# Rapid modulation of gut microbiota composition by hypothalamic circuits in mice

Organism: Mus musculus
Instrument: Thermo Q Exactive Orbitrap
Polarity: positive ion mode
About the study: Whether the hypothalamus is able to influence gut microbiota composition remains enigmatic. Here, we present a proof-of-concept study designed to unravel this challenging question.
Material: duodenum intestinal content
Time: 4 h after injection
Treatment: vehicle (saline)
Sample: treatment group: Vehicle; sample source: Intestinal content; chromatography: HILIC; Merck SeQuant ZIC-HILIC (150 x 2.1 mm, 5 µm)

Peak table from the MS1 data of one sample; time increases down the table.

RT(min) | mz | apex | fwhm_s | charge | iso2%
21.24 | 172.108 | 3.6e4 | 26 | - | -
21.24 | 123.092 | 3.2e4 | 269 | - | -
21.29 | 218.981 | 3.1e4 | 202 | - | -
21.34 | 292.227 | 4.0e4 | 80 | - | -
21.45 | 221.149 | 4.8e4 | 26 | - | -
21.50 | 156.065 | 3.9e4 | 578 | - | -
21.50 | 522.515 | 3.2e4 | 68 | - | -
21.56 | 114.098 | 1.1e5 | 39 | - | -
21.61 | 90.094 | 4.2e4 | 35 | - | -
21.61 | 254.069 | 3.2e4 | 135 | - | -
21.66 | 141.113 | 5.1e5 | 13 | - | -
21.66 | 114.063 | 2.7e5 | 39 | - | -
21.72 | 174.128 | 3.4e4 | 257 | - | -
21.77 | 72.081 | 1.4e6 | 29 | 1 | -
21.77 | 111.090 | 5.7e4 | 26 | - | -
21.77 | 155.974 | 3.8e4 | 183 | - | -
21.88 | 74.060 | 9.4e5 | 272 | - | -
21.88 | 141.113 | 5.0e5 | 32 | - | -
21.88 | 151.096 | 1.8e5 | 629 | - | -
21.88 | 168.123 | 1.6e5 | 295 | - | -
21.88 | 348.310 | 5.7e4 | 488 | - | -
21.88 | 84.066 | 4.9e4 | 55 | - | -
21.88 | 217.105 | 3.1e4 | 42 | - | -
21.93 | 121.084 | 5.2e4 | 64 | - | -
21.93 | 132.107 | 3.6e4 | 87 | - | -
21.93 | 267.172 | 3.6e4 | 375 | - | -
21.93 | 227.139 | 3.4e4 | 26 | - | -
21.99 | 69.045 | 1.5e5 | 721 | - | -
22.04 | 110.060 | 9.9e4 | 93 | - | -
22.04 | 83.067 | 4.5e4 | 45 | - | -
22.04 | 130.097 | 4.0e4 | 64 | - | -
22.04 | 181.097 | 3.6e4 | 286 | - | -
22.04 | 441.340 | 3.5e4 | 90 | - | -
22.15 | 174.112 | 3.5e4 | 100 | - | -
22.15 | 214.118 | 3.2e4 | 51 | - | -
22.20 | 158.154 | 3.2e4 | 353 | - | -
22.25 | 104.071 | 1.1e6 | 42 | - | -
22.25 | 118.066 | 1.1e5 | 19 | - | -
22.25 | 149.074 | 6.6e4 | 285 | - | -
22.25 | 90.094 | 4.0e4 | 77 | - | -
22.25 | 132.097 | 3.5e4 | 29 | - | -
22.25 | 111.044 | 3.2e4 | 48 | - | -
22.41 | 95.057 | 3.4e4 | 64 | - | -
22.47 | 161.128 | 3.4e4 | 35 | - | -
22.63 | 639.574 | 4.5e4 | 574 | - | -
22.68 | 144.982 | 1.3e6 | 103 | - | -
22.68 | 182.985 | 1.3e6 | 693 | - | -
22.68 | 150.058 | 1.1e6 | 22 | - | -
22.68 | 130.159 | 8.4e5 | 96 | - | -
22.68 | 197.001 | 4.3e5 | 574 | - | -
22.68 | 209.946 | 1.5e5 | 173 | - | -
22.68 | 114.034 | 1.0e5 | 74 | - | -
22.68 | 611.543 | 5.8e4 | 337 | - | -
22.68 | 114.074 | 5.6e4 | 74 | - | -
22.68 | 373.314 | 4.6e4 | 112 | - | -
22.68 | 96.057 | 4.3e4 | 106 | - | -
22.68 | 186.124 | 3.2e4 | 308 | - | -
22.73 | 83.040 | 1.4e5 | 74 | - | -
22.79 | 267.962 | 3.3e4 | 125 | - | -
22.84 | 201.991 | 8.4e4 | 180 | - | -
22.89 | 141.113 | 5.1e5 | 70 | - | -
22.89 | 83.058 | 3.3e5 | 42 | - | -
22.89 | 114.062 | 2.8e5 | 150 | - | -
22.89 | 239.642 | 1.0e5 | 35 | 2 | -
22.89 | 283.103 | 3.6e4 | 215 | - | -
22.89 | 132.003 | 3.1e4 | 58 | - | -
22.95 | 104.071 | 8.7e5 | 29 | - | -
22.95 | 79.990 | 5.9e5 | 80 | - | -
22.95 | 230.186 | 4.8e4 | 163 | - | -
22.95 | 156.102 | 3.5e4 | 424 | - | -
22.95 | 390.299 | 3.3e4 | 145 | - | -
23.00 | 83.041 | 1.2e5 | 22 | - | -
23.05 | 135.003 | 7.7e4 | 215 | - | -
23.11 | 74.096 | 2.0e6 | 64 | - | -
23.11 | 90.977 | 1.2e5 | 523 | - | -
23.11 | 291.032 | 3.4e4 | 35 | - | -
23.11 | 183.965 | 3.3e4 | 74 | - | -
23.21 | 130.159 | 7.8e5 | 26 | - | -
23.21 | 171.113 | 3.3e4 | 273 | - | -
23.27 | 286.692 | 1.0e5 | 26 | 2 | -
23.27 | 635.544 | 9.6e4 | 334 | - | -
23.27 | 118.066 | 8.5e4 | 38 | - | -
23.27 | 158.964 | 7.8e4 | 208 | - | -
23.27 | 426.321 | 6.8e4 | 99 | - | -
23.27 | 230.211 | 4.2e4 | 462 | - | -
23.27 | 83.069 | 3.5e4 | 74 | - | -
23.37 | 104.071 | 1.3e6 | 38 | - | -
23.37 | 83.058 | 3.3e5 | 58 | - | -
23.37 | 142.948 | 1.0e5 | 346 | - | -
23.37 | 142.939 | 4.6e4 | 80 | - | -
23.37 | 227.925 | 4.6e4 | 77 | - | -
23.48 | 74.096 | 1.9e6 | 22 | - | -
23.48 | 150.058 | 1.6e6 | 32 | - | -
23.48 | 121.084 | 5.3e4 | 93 | - | -
23.48 | 89.079 | 4.7e4 | 353 | - | -
23.48 | 77.043 | 3.5e4 | 99 | - | -
23.48 | 376.341 | 3.1e4 | 109 | - | -
23.53 | 254.653 | 7.8e4 | 58 | - | -
23.53 | 175.954 | 7.2e4 | 176 | - | -
23.59 | 75.092 | 5.1e4 | 26 | - | -
23.59 | 396.310 | 5.1e4 | 160 | - | -
23.59 | 493.293 | 3.8e4 | 22 | - | -
23.59 | 224.128 | 3.6e4 | 35 | - | -
23.64 | 114.034 | 8.0e4 | 35 | - | -
23.64 | 146.096 | 3.2e4 | 22 | - | -
23.69 | 114.063 | 2.8e5 | 112 | - | -
23.69 | 114.099 | 9.2e4 | 48 | - | -
23.69 | 110.060 | 8.6e4 | 51 | - | -
23.69 | 186.076 | 4.0e4 | 77 | - | -
23.69 | 115.073 | 3.7e4 | 83 | - | -
23.69 | 216.196 | 3.6e4 | 83 | - | -
23.75 | 186.981 | 1.9e5 | 61 | - | -
23.75 | 244.997 | 3.6e4 | 77 | - | -
23.80 | 83.058 | 3.2e5 | 48 | - | -
23.80 | 114.076 | 3.4e4 | 147 | - | -
23.85 | 126.128 | 3.4e4 | 90 | - | -
23.91 | 139.988 | 1.7e5 | 64 | - | -
23.91 | 228.007 | 9.3e4 | 45 | - | -
23.91 | 243.002 | 8.3e4 | 61 | - | -
23.91 | 188.979 | 3.2e4 | 42 | - | -
23.96 | 79.990 | 5.8e5 | 45 | - | -
23.96 | 184.985 | 5.6e5 | 51 | 1 | -
23.96 | 226.012 | 1.7e5 | 61 | - | -
23.96 | 201.976 | 1.6e5 | 90 | - | -
23.96 | 200.997 | 8.8e4 | 54 | - | -
23.96 | 181.014 | 8.3e4 | 64 | - | -
23.96 | 141.983 | 6.2e4 | 64 | - | -
23.96 | 183.010 | 3.4e4 | 54 | - | -
23.96 | 172.097 | 3.2e4 | 109 | - | -
24.01 | 199.001 | 2.2e5 | 51 | - | -
24.01 | 83.080 | 1.5e5 | 77 | - | -
24.01 | 215.983 | 6.0e4 | 45 | - | -
24.01 | 211.946 | 4.0e4 | 61 | - | -
24.01 | 131.533 | 3.2e4 | 35 | - | -
24.12 | 203.971 | 7.0e4 | 45 | - | -
24.12 | 195.993 | 5.3e4 | 234 | - | -
24.17 | 74.096 | 2.0e6 | 38 | - | -
24.17 | 130.159 | 8.4e5 | 29 | - | -
24.17 | 141.113 | 4.9e5 | 80 | - | -
24.17 | 110.060 | 9.6e4 | 26 | - | -
24.17 | 138.116 | 3.9e4 | 48 | - | -
24.17 | 278.694 | 3.7e4 | 16 | - | -
24.23 | 79.990 | 5.9e5 | 32 | - | -
24.23 | 83.081 | 1.3e5 | 13 | - | -
24.39 | 104.071 | 1.3e6 | 45 | - | -
24.39 | 150.058 | 1.2e6 | 64 | - | -
24.39 | 114.034 | 7.9e4 | 45 | - | -
24.44 | 130.159 | 6.8e5 | 26 | - | -
24.44 | 118.066 | 6.9e4 | 22 | - | -
24.44 | 85.076 | 4.2e4 | 106 | - | -
24.65 | 104.071 | 8.7e5 | 23 | - | -
24.65 | 110.060 | 6.7e4 | 16 | - | -
24.65 | 115.073 | 3.9e4 | 39 | - | -
24.65 | 292.227 | 3.9e4 | 106 | - | -
24.71 | 74.096 | 1.8e6 | 151 | - | -
24.71 | 79.990 | 4.5e5 | 13 | - | -
24.71 | 180.088 | 3.1e4 | 138 | - | -
24.76 | 225.207 | 9.9e4 | 74 | - | -
24.87 | 114.099 | 7.8e4 | 51 | - | -
24.87 | 81.064 | 4.6e4 | 48 | - | -
24.92 | 95.063 | 3.5e4 | 61 | - | -
24.98 | 130.159 | 8.3e5 | 83 | - | -
24.98 | 83.081 | 1.4e5 | 45 | - | -
24.98 | 267.962 | 3.4e4 | 240 | - | -
24.98 | 227.139 | 3.2e4 | 77 | - | -
25.03 | 104.071 | 1.1e6 | 38 | - | -
25.03 | 170.081 | 3.9e4 | 288 | - | -
25.03 | 192.077 | 3.7e4 | 83 | - | -
25.14 | 150.058 | 1.1e6 | 35 | - | -
25.14 | 72.081 | 5.4e5 | 90 | - | -
25.14 | 94.062 | 2.0e5 | 13 | - | -
25.14 | 134.106 | 3.7e4 | 83 | - | -
25.24 | 307.282 | 3.3e4 | 176 | - | -
25.30 | 88.076 | 7.7e5 | 45 | - | -
25.30 | 141.113 | 4.3e5 | 227 | - | -
25.30 | 84.057 | 4.1e5 | 45 | - | -
25.30 | 114.034 | 7.4e4 | 93 | - | -
25.40 | 79.990 | 5.6e5 | 42 | - | -
25.46 | 250.972 | 3.3e4 | 122 | - | -
25.51 | 61.040 | 4.1e5 | 304 | - | -
25.51 | 137.107 | 3.3e4 | 67 | - | -
25.56 | 144.982 | 1.6e6 | 135 | - | -
25.56 | 115.070 | 1.2e6 | 314 | - | -
25.56 | 72.081 | 5.3e5 | 122 | - | -
25.56 | 181.988 | 7.8e4 | 330 | - | -
25.62 | 114.063 | 2.0e5 | 80 | - | -
25.62 | 226.936 | 4.7e4 | 74 | - | -
25.62 | 231.170 | 4.0e4 | 131 | - | -
25.62 | 146.060 | 3.1e4 | 131 | - | -
25.67 | 84.057 | 4.9e5 | 26 | - | -
25.67 | 521.512 | 1.5e5 | 679 | - | -
25.67 | 183.989 | 7.0e4 | 147 | - | -
25.67 | 114.100 | 6.3e4 | 35 | - | -
25.67 | 293.896 | 6.0e4 | 205 | - | -
25.67 | 121.084 | 4.7e4 | 96 | - | -
25.67 | 179.118 | 3.3e4 | 87 | - | -
25.72 | 83.081 | 1.6e5 | 74 | - | -
25.72 | 154.061 | 3.6e4 | 163 | - | -
25.83 | 88.076 | 5.7e5 | 122 | - | -
25.83 | 123.092 | 4.1e4 | 106 | - | -
25.94 | 138.995 | 8.1e4 | 199 | - | -
25.99 | 79.990 | 5.1e5 | 38 | - | -
26.04 | 60.081 | 3.5e5 | 667 | - | -
26.04 | 60.045 | 2.1e5 | 693 | - | -
26.04 | 283.103 | 4.6e4 | 247 | - | -
26.04 | 199.108 | 4.5e4 | 109 | - | -
26.04 | 208.133 | 3.5e4 | 61 | - | -
26.10 | 250.903 | 8.2e4 | 151 | - | -
26.10 | 95.057 | 5.0e4 | 115 | - | -
26.10 | 105.110 | 3.8e4 | 128 | - | -
26.10 | 134.966 | 3.1e4 | 202 | - | -
26.31 | 102.091 | 3.9e5 | 330 | - | -
26.31 | 180.990 | 8.4e4 | 160 | - | -
26.31 | 240.943 | 5.8e4 | 179 | - | -
26.31 | 114.074 | 3.3e4 | 106 | - | -
26.36 | 79.990 | 4.9e5 | 19 | - | -
26.36 | 192.944 | 3.6e5 | 240 | - | -
26.36 | 114.063 | 1.6e5 | 83 | - | -
26.36 | 152.070 | 9.7e4 | 324 | - | -
26.36 | 277.922 | 8.3e4 | 215 | - | -
26.36 | 210.112 | 5.7e4 | 19 | - | -
26.36 | 123.100 | 5.5e4 | 394 | - | -
26.36 | 90.088 | 4.8e4 | 760 | - | -
26.36 | 199.917 | 4.4e4 | 173 | - | -
26.36 | 202.180 | 4.2e4 | 64 | - | -
26.36 | 292.227 | 4.1e4 | 54 | - | -
26.36 | 189.888 | 4.0e4 | 179 | - | -
26.36 | 132.097 | 3.4e4 | 13 | - | -
26.36 | 196.108 | 3.2e4 | 131 | - | -
26.42 | 144.982 | 1.6e6 | 22 | - | -
26.42 | 130.159 | 7.4e5 | 93 | - | -
26.42 | 214.118 | 3.6e4 | 125 | - | -
26.47 | 348.070 | 3.1e4 | 58 | - | -
26.52 | 218.981 | 4.5e4 | 160 | - | -
26.52 | 257.934 | 3.5e4 | 147 | - | -
26.58 | 102.091 | 3.5e5 | 13 | - | -
26.63 | 74.060 | 4.8e5 | 61 | - | -
26.68 | 90.094 | 4.7e4 | 45 | - | -
26.74 | 165.925 | 1.5e5 | 266 | - | -
26.84 | 192.077 | 3.8e4 | 77 | - | -
26.84 | 190.107 | 3.6e4 | 32 | - | -
26.84 | 132.107 | 3.2e4 | 51 | - | -
26.90 | 213.983 | 2.2e5 | 237 | - | -
26.90 | 208.918 | 1.5e5 | 243 | - | -
26.90 | 83.070 | 3.7e4 | 83 | - | -
26.95 | 116.071 | 2.1e6 | 19 | - | -
26.95 | 144.982 | 1.7e6 | 29 | - | -
26.95 | 104.071 | 1.5e6 | 195 | - | -
26.95 | 199.975 | 2.4e5 | 221 | - | -
26.95 | 172.956 | 2.2e5 | 218 | - | -
26.95 | 224.012 | 1.5e5 | 135 | - | -
26.95 | 241.002 | 1.3e5 | 202 | - | -
26.95 | 82.053 | 8.0e4 | 99 | - | -
26.95 | 215.979 | 7.9e4 | 163 | - | -
26.95 | 247.847 | 3.8e4 | 154 | - | -
26.95 | 266.877 | 3.6e4 | 202 | - | -
26.95 | 191.962 | 3.5e4 | 205 | - | -
27.06 | 60.045 | 2.9e5 | 61 | - | -
27.06 | 167.922 | 5.5e4 | 237 | - | -
27.06 | 81.026 | 4.1e4 | 26 | - | -
27.11 | 194.048 | 3.7e4 | 22 | - | -
27.16 | 107.967 | 1.5e6 | 231 | - | -
27.16 | 108.068 | 5.3e5 | 131 | - | -
27.16 | 249.844 | 3.8e4 | 134 | - | -
27.22 | 60.081 | 3.9e5 | 26 | - | -
27.22 | 181.899 | 7.1e4 | 176 | - | -
27.22 | 84.044 | 5.1e4 | 26 | - | -
27.22 | 308.091 | 3.2e4 | 29 | - | -
27.33 | 76.039 | 9.9e5 | 35 | - | -
27.49 | 64.016 | 2.0e6 | 134 | - | -
27.49 | 72.081 | 5.2e5 | 13 | - | -
27.49 | 81.025 | 6.1e4 | 275 | - | -
27.49 | 81.048 | 5.9e4 | 48 | - | -
27.49 | 211.952 | 4.5e4 | 211 | - | -
27.49 | 141.048 | 3.5e4 | 317 | - | -
27.54 | 116.071 | 2.1e6 | 35 | - | -
27.54 | 79.990 | 4.5e5 | 22 | - | -
27.54 | 114.062 | 1.4e5 | 58 | - | -
27.54 | 95.063 | 4.7e4 | 67 | - | -
27.54 | 110.060 | 4.5e4 | 19 | - | -
27.54 | 172.097 | 3.2e4 | 45 | - | -
27.54 | 170.117 | 3.1e4 | 35 | - | -
27.59 | 148.993 | 6.3e5 | 250 | - | -
27.59 | 94.053 | 5.2e5 | 141 | - | -
27.59 | 96.064 | 4.7e5 | 247 | - | -
27.59 | 67.042 | 4.4e5 | 427 | - | -
27.59 | 60.081 | 4.1e5 | 29 | - | -
27.59 | 83.080 | 2.3e5 | 16 | - | -
27.59 | 108.057 | 1.5e5 | 413 | - | -
27.59 | 82.053 | 8.1e4 | 16 | - | -
27.59 | 425.337 | 6.4e4 | 298 | - | -
27.59 | 372.290 | 3.6e4 | 134 | - | -
27.65 | 125.939 | 4.3e4 | 294 | - | -
27.70 | 95.063 | 5.6e4 | 125 | - | -
27.75 | 83.040 | 2.4e5 | 32 | - | -
27.75 | 232.912 | 8.8e4 | 192 | - | -
27.75 | 80.033 | 3.5e4 | 230 | - | -
27.75 | 228.170 | 3.4e4 | 83 | - | -
27.75 | 376.341 | 3.1e4 | 48 | - | -
27.81 | 144.982 | 1.8e6 | 86 | - | -
27.81 | 96.057 | 6.6e4 | 144 | - | -
27.81 | 110.060 | 5.5e4 | 35 | - | -
27.81 | 123.092 | 3.4e4 | 131 | - | -
27.86 | 230.915 | 1.5e5 | 166 | - | -
27.86 | 114.063 | 1.2e5 | 22 | - | -
27.86 | 84.044 | 9.1e4 | 16 | - | -
27.86 | 82.053 | 7.4e4 | 13 | - | -
27.86 | 81.064 | 6.3e4 | 106 | - | -
27.86 | 396.310 | 3.9e4 | 93 | - | -
27.86 | 221.026 | 3.6e4 | 160 | - | -
27.86 | 164.967 | 3.5e4 | 279 | - | -
27.91 | 116.071 | 1.9e6 | 38 | - | -
27.91 | 105.042 | 1.8e6 | 38 | - | -
27.91 | 130.159 | 6.5e5 | 19 | - | -
27.91 | 79.990 | 4.6e5 | 80 | - | -
27.91 | 184.933 | 1.3e5 | 214 | - | -
27.91 | 90.094 | 5.3e4 | 38 | - | -
27.91 | 538.519 | 3.3e4 | 275 | - | -
27.97 | 81.042 | 1.4e5 | 64 | - | -
27.97 | 95.057 | 6.2e4 | 141 | - | -
27.97 | 150.091 | 3.4e4 | 22 | - | -
27.97 | 134.045 | 3.2e4 | 73 | - | -
28.02 | 62.060 | 6.3e5 | 19 | - | -
28.02 | 83.080 | 2.6e5 | 35 | - | -
28.02 | 114.062 | 1.4e5 | 74 | - | -
28.02 | 174.953 | 6.4e4 | 234 | - | -
28.02 | 211.108 | 3.8e4 | 112 | - | -
28.07 | 74.060 | 3.8e5 | 96 | - | -
28.07 | 122.027 | 3.5e4 | 122 | - | -
28.13 | 82.048 | 9.1e5 | 29 | - | -
28.18 | 83.040 | 2.5e5 | 29 | - | -
28.18 | 168.113 | 3.9e4 | 61 | - | -
28.18 | 83.043 | 3.5e4 | 32 | - | -
28.18 | 400.295 | 3.2e4 | 42 | - | -
28.23 | 220.977 | 4.5e4 | 147 | - | -
28.29 | 84.044 | 9.1e4 | 26 | - | -
28.29 | 95.064 | 5.9e4 | 45 | - | -
28.34 | 186.930 | 9.1e4 | 166 | - | -
28.34 | 96.057 | 6.7e4 | 19 | - | -
28.34 | 110.060 | 5.3e4 | 160 | - | -
28.34 | 196.910 | 4.0e4 | 179 | - | -
28.34 | 231.170 | 3.7e4 | 32 | - | -
28.39 | 60.081 | 4.0e5 | 22 | - | -
28.39 | 209.138 | 3.4e4 | 61 | - | -
28.45 | 83.081 | 2.3e5 | 13 | - | -
28.45 | 139.095 | 3.4e4 | 77 | - | -
28.50 | 202.180 | 3.2e4 | 105 | - | -
28.55 | 116.071 | 2.0e6 | 22 | - | -
28.55 | 130.086 | 1.9e6 | 48 | - | -
28.55 | 108.068 | 6.0e5 | 83 | - | -
28.55 | 292.227 | 3.2e4 | 29 | - | -
28.61 | 105.042 | 1.3e6 | 19 | - | -
28.61 | 76.039 | 7.0e5 | 32 | - | -
28.61 | 130.159 | 6.8e5 | 61 | - | -
28.61 | 94.053 | 5.6e5 | 86 | - | -
28.61 | 83.081 | 3.4e5 | 13 | - | -
28.61 | 110.020 | 1.6e5 | 214 | - | -
28.61 | 114.055 | 8.7e4 | 211 | - | -
28.61 | 227.956 | 6.5e4 | 41 | - | -
28.61 | 114.073 | 5.3e4 | 16 | - | -
28.61 | 83.074 | 4.3e4 | 109 | - | -
28.61 | 331.283 | 4.1e4 | 96 | - | -
28.61 | 186.124 | 3.6e4 | 231 | - | -
28.66 | 114.062 | 1.5e5 | 54 | - | -
28.66 | 225.959 | 8.4e4 | 128 | - | -
28.66 | 103.095 | 5.9e4 | 109 | - | -
28.66 | 216.196 | 4.5e4 | 211 | - | -
28.66 | 150.091 | 4.3e4 | 16 | - | -
28.66 | 154.061 | 3.9e4 | 105 | - | -
28.66 | 137.050 | 3.7e4 | 96 | - | -
28.66 | 172.133 | 3.6e4 | 25 | - | -
28.66 | 520.332 | 3.5e4 | 54 | - | -
28.66 | 187.087 | 3.3e4 | 48 | - | -
28.66 | 198.124 | 3.2e4 | 22 | - | -
28.76 | 441.340 | 4.1e4 | 413 | - | -
28.76 | 611.542 | 3.9e4 | 38 | - | -
28.76 | 337.273 | 3.4e4 | 67 | - | -
28.76 | 783.571 | 3.1e4 | 45 | - | -
28.82 | 400.321 | 7.1e4 | 109 | - | -
28.82 | 186.087 | 4.8e4 | 186 | - | -
28.82 | 198.907 | 3.6e4 | 169 | - | -
28.87 | 104.071 | 9.6e5 | 116 | - | -
28.87 | 74.096 | 8.9e5 | 134 | - | -
28.87 | 60.045 | 7.9e5 | 16 | - | -
28.87 | 76.039 | 6.3e5 | 109 | - | -
28.87 | 60.081 | 4.1e5 | 22 | - | -
28.87 | 81.026 | 4.3e4 | 25 | - | -
28.87 | 503.501 | 4.2e4 | 192 | - | -
28.87 | 224.139 | 3.2e4 | 96 | - | -
28.92 | 144.982 | 1.8e6 | 29 | - | -
28.92 | 83.058 | 7.6e5 | 32 | - | -
28.92 | 786.601 | 1.1e5 | 109 | 1 | -
28.92 | 256.263 | 7.1e4 | 93 | - | -
28.92 | 782.568 | 6.7e4 | 48 | - | -
28.92 | 355.284 | 6.0e4 | 99 | - | -
28.92 | 780.550 | 4.9e4 | 29 | - | -
28.92 | 379.284 | 4.2e4 | 19 | - | -
28.92 | 522.515 | 4.1e4 | 19 | - | -
28.92 | 199.108 | 3.8e4 | 112 | - | -
28.92 | 159.113 | 3.5e4 | 192 | - | -
